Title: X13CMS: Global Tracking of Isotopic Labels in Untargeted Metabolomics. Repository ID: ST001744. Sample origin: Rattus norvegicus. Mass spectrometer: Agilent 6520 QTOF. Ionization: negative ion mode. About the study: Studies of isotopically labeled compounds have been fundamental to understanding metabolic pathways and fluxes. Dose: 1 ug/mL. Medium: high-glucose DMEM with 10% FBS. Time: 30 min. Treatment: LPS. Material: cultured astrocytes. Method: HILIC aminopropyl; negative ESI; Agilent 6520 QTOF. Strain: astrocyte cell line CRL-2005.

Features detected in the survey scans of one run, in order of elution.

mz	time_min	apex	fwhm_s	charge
171.102	4.66	6.4e3	31	-
233.066	4.67	6.1e3	20	-
833.508	4.67	3.2e3	16	-
135.970	4.69	1.2e4	15	-
500.274	4.69	4.4e3	31	-
378.279	4.72	4.7e3	8	-
271.228	4.73	9.4e3	30	-
154.061	4.78	5.2e3	31	-
537.482	4.83	9.3e3	33	-
301.220	4.86	9.0e3	45	-
481.312	4.91	1.1e4	23	-
277.213	4.94	1.1e4	36	-
533.449	4.94	7.7e3	16	-
467.300	4.95	7.9e3	37	-
337.231	4.98	1.3e4	38	-
509.451	5.01	1.0e4	22	-
353.212	5.03	1.0e4	38	-
144.991	5.05	6.9e3	14	-
152.063	5.08	7.2e3	69	-
300.197	5.11	1.2e4	36	-
349.224	5.11	7.4e3	26	-
476.313	5.14	5.9e3	59	-
457.273	5.19	1.1e4	34	-
507.296	5.22	5.6e3	39	-
208.070	5.22	3.6e3	80	-
449.191	5.23	1.0e4	33	-
145.048	5.23	4.5e3	42	-
441.311	5.23	3.3e3	6	-
245.025	5.25	4.8e3	47	-
459.290	5.26	7.8e3	52	-
183.026	5.26	3.2e3	25	-
269.123	5.28	1.0e4	10	-
884.528	5.30	4.5e3	83	-
508.293	5.30	3.9e3	32	-
182.062	5.30	3.7e3	19	-
371.056	5.31	1.1e4	19	-
201.036	5.31	1.1e4	85	-
485.304	5.31	4.8e3	41	-
176.044	5.31	3.0e3	24	-
500.278	5.33	3.2e3	13	-
